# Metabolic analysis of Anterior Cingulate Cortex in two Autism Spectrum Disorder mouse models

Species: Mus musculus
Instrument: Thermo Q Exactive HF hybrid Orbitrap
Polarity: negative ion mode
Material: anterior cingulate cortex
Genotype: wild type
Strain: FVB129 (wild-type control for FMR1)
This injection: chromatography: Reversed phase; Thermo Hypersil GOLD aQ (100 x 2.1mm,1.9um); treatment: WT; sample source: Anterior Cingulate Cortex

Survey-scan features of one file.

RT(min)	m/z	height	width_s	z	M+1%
1.17	140.977	3.1e5	5	-	-
1.17	463.037	3.0e5	5	-	-
1.17	406.885	2.9e5	4	-	-
1.17	435.943	2.7e5	4	-	-
1.17	131.035	1.2e5	17	-	-
1.19	281.979	9.4e5	3	-	-
1.19	267.964	7.8e5	4	-	-
1.19	341.944	7.4e5	3	-	-
1.19	174.048	6.6e5	5	-	-
1.19	239.017	6.3e5	5	-	-
1.19	289.946	5.9e5	3	-	-
1.19	331.056	5.5e5	3	-	-
1.19	317.040	5.4e5	4	-	-
1.19	275.945	5.3e5	3	-	-
1.19	236.016	5.2e5	3	-	-
1.19	613.142	5.0e5	5	-	-
1.19	250.032	4.8e5	6	-	-
1.19	323.048	4.7e5	3	-	-
1.19	413.003	4.5e5	3	-	-
1.19	398.987	4.1e5	3	-	-
1.19	405.051	4.1e5	4	-	-
1.19	406.969	4.0e5	3	-	-
1.19	174.027	4.0e5	5	-	-
1.19	447.064	3.6e5	5	-	-
1.19	337.064	3.5e5	3	-	-
1.19	154.013	3.2e5	5	-	-
1.19	189.864	3.2e5	3	-	-
1.19	228.065	3.1e5	5	-	-
1.19	343.020	3.0e5	4	-	-
1.19	357.918	2.8e5	3	-	-
1.19	117.020	2.8e5	6	-	-
1.19	319.936	2.7e5	3	-	-
1.19	245.972	2.2e5	5	-	-
1.19	223.995	2.2e5	5	-	-
1.19	587.031	2.1e5	5	-	-
1.19	450.988	1.7e5	8	-	-
1.19	282.959	1.6e5	7	-	-
1.19	203.068	1.4e5	4	-	-
1.20	309.018	9.9e5	4	-	-
1.20	287.009	9.2e5	4	-	-
1.20	224.925	8.9e5	3	-	-
1.20	307.074	8.1e5	3	-	-
1.20	189.989	8.0e5	3	-	-
1.20	295.002	7.8e5	5	-	-
1.20	315.026	7.3e5	5	-	-
1.20	170.903	7.2e5	4	-	-
1.20	165.838	6.8e5	3	-	-
1.20	163.841	6.6e5	3	-	-
1.20	165.041	6.3e5	4	-	-
1.20	156.926	6.1e5	3	-	-
1.20	184.002	6.0e5	6	-	-
1.20	225.987	5.9e5	4	-	-
1.20	241.961	5.3e5	5	-	-
1.20	301.926	5.1e5	3	-	-
1.20	211.930	5.0e5	5	-	-
1.20	437.859	4.6e5	3	-	-
1.20	317.900	4.5e5	3	-	-
1.20	219.979	4.3e5	5	-	-
1.20	302.983	4.0e5	3	-	-
1.20	337.012	3.9e5	3	-	-
1.20	227.945	3.8e5	3	-	-
1.20	323.079	3.8e5	4	-	-
1.20	611.146	3.7e5	4	-	-
1.20	453.833	3.5e5	3	-	-
1.20	197.971	3.5e5	3	-	-
1.20	301.010	3.4e5	4	-	-
1.20	305.070	3.4e5	3	-	-
1.20	450.959	3.3e5	3	-	-
1.20	209.031	3.3e5	4	-	-
1.20	206.002	3.2e5	3	-	-
1.20	274.105	3.1e5	3	-	-
1.20	101.025	3.0e5	5	-	-
1.20	274.888	2.8e5	3	-	-
1.20	358.994	2.7e5	4	-	-
1.20	211.971	2.7e5	3	-	-
1.20	313.963	2.2e5	3	-	-
1.20	195.052	2.2e5	3	-	-
1.20	210.932	2.0e5	5	-	-
1.22	131.047	1.0e6	5	-	-
1.22	330.999	9.9e5	4	-	-
1.22	116.973	8.2e5	6	-	-
1.22	433.976	7.0e5	3	-	-
1.22	273.001	6.9e5	4	-	-
1.22	288.976	6.7e5	4	-	-
1.22	199.938	6.4e5	3	-	-
1.22	418.002	6.2e5	3	-	-
1.22	125.007	5.1e5	5	-	-
1.22	161.994	4.9e5	4	-	-
1.22	108.902	4.7e5	3	-	-
1.22	105.020	4.7e5	4	-	-
1.22	220.930	3.6e5	5	-	-
1.22	298.025	2.9e5	5	-	-
1.22	118.970	2.8e5	6	-	-
1.22	388.958	2.6e5	6	-	-
1.22	346.973	2.4e5	3	-	-
1.22	125.005	2.2e5	4	-	-
1.22	106.981	2.2e5	5	-	-
1.22	113.036	1.5e5	5	-	-
1.22	273.071	1.4e5	5	-	-
1.23	606.076	9.5e5	4	1	20
1.23	445.055	9.0e5	5	-	-
1.23	265.021	8.7e5	5	-	-
1.23	218.995	7.0e5	4	-	-
1.23	245.044	7.0e5	4	-	-
1.23	142.999	5.6e5	3	-	-
1.23	251.033	5.4e5	4	-	-
1.23	205.018	5.2e5	4	-	-
1.23	314.098	3.6e5	4	-	-
1.23	300.082	2.8e5	4	-	-
1.23	220.992	2.7e5	3	-	-
1.23	132.947	2.7e5	6	-	-
1.23	160.015	2.6e5	3	-	-
1.23	352.054	2.5e5	5	-	-
1.23	282.120	2.3e5	3	-	-
1.23	146.059	2.0e5	5	-	-
1.23	214.050	2.0e5	4	-	-
1.23	125.036	2.0e5	4	-	-
1.23	487.102	1.7e5	3	-	-
1.23	547.123	1.3e5	3	-	-
1.24	243.040	8.9e5	7	1	23
1.24	313.114	8.6e5	3	-	-
1.24	170.044	7.7e5	9	-	-
1.24	115.021	7.5e5	2	-	-
1.24	124.992	5.9e5	3	-	-
1.24	280.995	4.7e5	5	-	-
1.24	272.087	4.5e5	3	-	-
1.24	329.088	4.4e5	4	-	-
1.24	213.050	3.8e5	5	-	-
1.24	265.049	3.2e5	3	-	-
1.24	191.995	2.5e5	5	-	-
1.24	270.108	2.5e5	3	-	-
1.24	249.054	2.2e5	3	-	-
1.24	281.023	1.8e5	5	-	-
1.24	235.038	1.8e5	4	-	-
1.24	644.032	1.7e5	3	-	-
1.25	200.034	6.6e5	6	-	-
1.25	162.958	6.1e5	4	-	-
1.25	148.981	5.3e5	4	-	-
1.25	224.959	4.7e5	4	-	-
1.25	286.103	4.0e5	3	-	-
1.25	127.997	3.9e5	11	-	-
1.25	258.060	2.8e5	3	-	-
1.25	309.069	2.7e5	5	-	-
1.25	279.017	2.4e5	6	-	-
1.25	288.014	2.2e5	6	-	-
1.25	229.026	2.0e5	647	-	-
1.25	243.060	1.6e5	3	-	-
1.25	390.103	1.6e5	3	-	-
1.25	505.990	1.4e5	3	-	-
1.25	299.098	1.3e5	4	-	-
1.25	278.019	1.3e5	4	-	-
1.27	271.104	6.4e5	6	-	-
1.27	186.039	6.2e5	7	-	-
1.27	232.024	4.4e5	4	-	-
1.27	296.016	3.7e5	3	-	-
1.27	298.933	3.6e5	6	-	-
1.27	181.072	3.5e5	6	-	-
1.27	328.943	2.5e5	4	-	-
1.27	303.988	2.5e5	5	-	-
1.27	407.046	2.3e5	4	-	-
1.27	202.013	2.2e5	5	-	-
1.27	401.966	2.1e5	4	-	-
1.27	325.043	2.1e5	4	-	-
1.27	131.083	1.9e5	29	-	-
1.27	385.992	1.8e5	4	-	-
1.27	167.044	1.6e5	4	-	-
1.27	266.063	1.4e5	4	-	-
1.27	262.002	1.2e5	4	-	-
1.28	158.008	8.0e5	5	-	-
1.28	294.030	7.3e5	7	-	-
1.28	253.031	6.5e5	5	-	-
1.28	351.009	6.1e5	4	-	-
1.28	140.987	5.4e5	4	-	-
1.28	269.005	5.0e5	4	-	-
1.28	448.986	4.9e5	4	-	-
1.28	204.966	4.4e5	5	-	-
1.28	216.029	4.1e5	5	-	-
1.28	366.983	3.9e5	4	-	-
1.28	230.044	3.7e5	4	-	-
1.28	335.035	3.6e5	4	-	-
1.28	433.012	3.5e5	4	-	-
1.28	172.986	3.4e5	4	-	-
1.28	464.960	2.9e5	4	-	-
1.28	189.000	2.1e5	4	-	-
1.28	271.965	1.7e5	6	-	-
1.28	255.991	1.5e5	5	-	-
1.28	396.910	1.5e5	14	-	-
1.28	412.884	1.4e5	13	-	-
1.28	143.971	9.8e4	13	-	-
1.30	422.057	3.3e5	4	-	-
1.30	151.062	2.2e5	6	-	-
1.30	536.009	2.1e5	4	-	-
1.31	310.115	1.0e6	6	1	14
1.31	250.022	8.6e5	5	-	-
1.31	241.093	8.3e5	4	-	-
1.31	505.998	7.7e5	5	-	-
1.31	265.996	7.3e5	4	-	-
1.31	376.072	5.6e5	5	-	-
1.31	199.045	4.9e5	4	-	-
1.31	255.108	4.6e5	4	-	-
